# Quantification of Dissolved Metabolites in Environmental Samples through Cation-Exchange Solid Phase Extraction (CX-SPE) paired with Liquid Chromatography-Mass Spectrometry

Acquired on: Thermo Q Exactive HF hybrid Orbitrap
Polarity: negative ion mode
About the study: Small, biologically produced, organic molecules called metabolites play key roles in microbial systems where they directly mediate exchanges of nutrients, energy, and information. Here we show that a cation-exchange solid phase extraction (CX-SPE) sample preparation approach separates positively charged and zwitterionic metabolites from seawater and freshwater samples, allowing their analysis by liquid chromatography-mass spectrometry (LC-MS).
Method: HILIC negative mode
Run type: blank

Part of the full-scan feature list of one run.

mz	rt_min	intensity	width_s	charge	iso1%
150.030	10.96	7.2e4	14	-	-
94.004	10.96	6.3e4	10	-	-
224.094	10.96	5.0e4	34	-	-
113.060	10.96	4.3e4	21	-	-
138.066	10.97	2.1e5	34	-	-
76.003	10.97	6.9e4	7	-	-
61.036	10.97	6.8e4	31	-	-
79.029	10.97	5.2e4	9	-	-
115.014	10.97	4.9e4	12	-	-
172.070	10.97	4.4e4	33	-	-
148.062	10.97	4.1e4	36	-	-
227.105	10.97	3.8e4	9	-	-
114.935	10.99	1.2e5	8	-	-
156.951	10.99	3.8e4	36	-	-
61.017	11.02	1.4e5	7	-	-
123.901	11.05	1.8e5	101	-	-
61.115	11.07	1.1e5	8	-	-
200.986	11.07	5.8e4	16	-	-
61.001	11.09	1.8e5	7	-	-
74.961	11.09	4.0e4	20	-	-
158.016	11.09	3.6e4	22	-	-
156.943	11.12	1.7e5	84	-	-
61.004	11.12	5.3e4	8	-	-
132.029	11.12	5.2e4	12	-	-
94.997	11.12	5.1e4	74	-	-
157.011	11.13	6.8e4	63	-	-
93.020	11.13	6.4e4	7	-	-
218.105	11.13	5.0e4	7	-	-
68.024	11.13	4.5e4	10	-	-
90.009	11.15	2.1e5	6	-	-
144.056	11.15	1.7e5	20	-	-
183.067	11.15	9.3e4	17	-	-
119.060	11.15	8.7e4	21	-	-
185.046	11.15	5.0e4	30	-	-
94.004	11.16	6.8e4	31	-	-
136.936	11.16	6.7e4	17	-	-
94.963	11.16	5.0e4	25	-	-
162.030	11.16	4.8e4	8	-	-
94.997	11.16	4.2e4	16	-	-
82.960	11.16	3.8e4	46	-	-
94.039	11.16	3.7e4	10	-	-
158.055	11.16	3.7e4	14	-	-
159.030	11.16	3.7e4	19	-	-
194.906	11.18	2.1e5	16	-	-
216.922	11.18	4.0e4	33	-	-
212.134	11.20	5.7e4	30	-	-
198.954	11.20	3.7e4	25	-	-
215.068	11.20	3.6e4	9	-	-
61.115	11.22	1.3e5	9	-	-
313.932	11.22	8.2e4	27	-	-
190.991	11.22	7.1e4	18	-	-
170.046	11.22	5.1e4	9	-	-
84.990	11.22	4.4e4	45	-	-
287.912	11.22	4.0e4	37	-	-
63.961	11.22	3.7e4	9	-	-
258.922	11.22	3.7e4	33	-	-
66.009	11.23	2.8e5	10	-	-
172.062	11.23	1.7e5	19	-	-
234.922	11.23	1.0e5	80	-	-
135.056	11.23	9.7e4	20	-	-
135.030	11.23	5.8e4	22	-	-
229.084	11.23	5.8e4	21	-	-
255.100	11.23	5.5e4	59	-	-
242.105	11.23	5.2e4	9	-	-
155.035	11.23	4.7e4	20	-	-
164.035	11.23	3.9e4	18	-	-
115.014	11.23	3.7e4	13	-	-
61.017	11.25	7.9e4	21	-	-
257.013	11.25	6.2e4	11	-	-
227.087	11.25	5.1e4	12	-	-
96.984	11.26	2.5e5	488	-	-
134.071	11.26	1.2e5	20	-	-
227.084	11.26	6.6e4	63	-	-
237.090	11.26	6.3e4	15	-	-
205.073	11.26	5.3e4	11	-	-
158.035	11.26	4.5e4	12	-	-
224.094	11.26	4.1e4	16	-	-
187.081	11.26	4.0e4	17	-	-
80.011	11.28	2.6e5	716	-	-
78.966	11.28	2.4e5	123	-	-
233.924	11.28	1.5e5	76	-	-
292.892	11.28	1.4e5	63	-	-
212.131	11.28	8.3e4	32	-	-
148.112	11.28	6.5e4	56	-	-
212.877	11.28	5.5e4	63	-	-
350.044	11.28	5.1e4	21	-	-
121.059	11.28	4.1e4	15	-	-
173.035	11.28	4.0e4	14	-	-
125.071	11.28	3.7e4	9	-	-
113.060	11.29	4.8e4	37	-	-
373.024	11.31	1.4e5	17	-	-
61.027	11.31	7.4e4	28	-	-
395.006	11.31	5.9e4	18	-	-
94.029	11.34	1.5e5	65	-	-
123.901	11.34	1.5e5	16	-	-
210.078	11.34	9.9e4	26	-	-
267.073	11.34	7.2e4	21	-	-
182.047	11.34	6.2e4	7	-	-
93.045	11.34	4.7e4	14	-	-
124.001	11.34	4.3e4	138	-	-
108.032	11.34	4.2e4	9	-	-
135.019	11.34	4.2e4	17	-	-
180.077	11.34	4.0e4	24	-	-
141.000	11.36	1.5e5	19	-	-
188.094	11.36	4.5e4	16	-	-
199.062	11.36	4.5e4	29	-	-
172.070	11.37	4.4e4	9	-	-
126.030	11.37	4.4e4	16	-	-
79.029	11.39	5.1e4	13	-	-
88.987	11.39	4.9e4	17	-	-
217.072	11.39	4.5e4	42	-	-
153.030	11.39	4.0e4	13	-	-
139.031	11.42	5.5e4	39	-	-
61.028	11.42	5.4e4	6	-	-
417.976	11.44	4.4e4	87	-	-
104.034	11.45	6.3e4	12	-	-
61.001	11.47	2.1e5	11	-	-
227.086	11.47	5.6e4	11	-	-
164.035	11.47	4.2e4	10	-	-
141.000	11.49	1.5e5	18	-	-
189.040	11.50	5.3e4	44	-	-
241.085	11.52	4.1e4	7	-	-
215.068	11.52	3.9e4	15	-	-
203.057	11.52	3.6e4	12	-	-
149.054	11.54	3.8e4	4	-	-
138.940	11.54	3.7e4	51	-	-
216.922	11.57	5.4e4	53	-	-
137.940	11.58	2.3e5	20	-	-
212.134	11.58	6.4e4	10	-	-
61.017	11.58	6.1e4	4	-	-
76.003	11.60	8.6e4	19	-	-
219.088	11.60	4.1e4	12	-	-
61.017	11.62	1.2e5	15	-	-
255.100	11.63	4.1e4	25	-	-
364.890	11.63	3.9e4	10	-	-
114.935	11.65	1.1e5	14	-	-
116.034	11.66	4.3e4	26	-	-
138.019	11.68	1.3e5	53	-	-
212.131	11.68	7.3e4	15	-	-
182.047	11.68	4.4e4	41	-	-
146.045	11.70	5.1e4	15	-	-
155.045	11.71	5.3e4	26	-	-
224.094	11.71	4.4e4	21	-	-
220.084	11.71	4.2e4	14	-	-
141.030	11.71	3.6e4	10	-	-
153.030	11.71	3.6e4	12	-	-
61.027	11.73	8.6e4	18	-	-
132.020	11.73	4.1e4	11	-	-
199.073	11.76	6.4e4	22	-	-
172.070	11.76	5.1e4	7	-	-
79.029	11.76	4.1e4	12	-	-
241.085	11.76	4.1e4	14	-	-
227.093	11.78	4.1e4	13	-	-
242.105	11.78	3.7e4	27	-	-
198.954	11.78	3.6e4	52	-	-
226.073	11.79	4.2e4	13	-	-
94.997	11.81	4.9e4	26	-	-
176.057	11.81	4.5e4	25	-	-
194.940	11.84	1.8e5	144	-	-
180.077	11.84	4.9e4	27	-	-
341.109	11.86	1.1e5	42	-	-
287.912	11.86	3.7e4	38	-	-
114.935	11.87	1.1e5	13	-	-
107.024	11.89	2.3e5	50	-	-
61.115	11.89	1.6e5	10	-	-
267.073	11.89	4.8e4	22	-	-
329.125	11.89	4.6e4	57	-	-
76.987	11.89	4.5e4	32	-	-
110.984	11.89	4.0e4	18	-	-
440.861	11.89	3.9e4	15	-	-
74.961	11.89	3.6e4	47	-	-
61.017	11.92	1.5e5	11	-	-
125.899	11.92	7.1e4	10	-	-
227.083	11.92	5.3e4	34	-	-
212.019	11.92	5.1e4	8	-	-
215.010	11.94	6.0e4	193	-	-
157.011	11.94	5.7e4	19	-	-
114.004	11.97	8.0e4	11	-	-
78.958	11.97	4.1e4	32	-	-
132.029	11.99	8.4e4	31	-	-
234.933	11.99	8.2e4	64	-	-
381.204	11.99	4.5e4	22	-	-
187.097	12.00	4.0e4	25	-	-
136.991	12.00	4.0e4	37	-	-
61.017	12.02	7.0e4	4	-	-
111.970	12.02	5.0e4	11	-	-
141.000	12.04	1.4e5	33	-	-
164.035	12.04	4.2e4	42	-	-
406.869	12.04	4.0e4	36	-	-
188.094	12.05	5.2e4	60	-	-
212.018	12.07	6.2e4	11	-	-
94.963	12.07	4.6e4	31	-	-
61.115	12.10	9.6e4	10	-	-
256.915	12.10	5.8e4	35	-	-
473.283	12.10	3.7e4	14	-	-
94.997	12.12	5.0e4	63	-	-
94.997	12.13	4.0e4	13	-	-
300.905	12.15	6.5e4	42	-	-
79.029	12.15	5.4e4	14	-	-
132.020	12.15	4.4e4	16	-	-
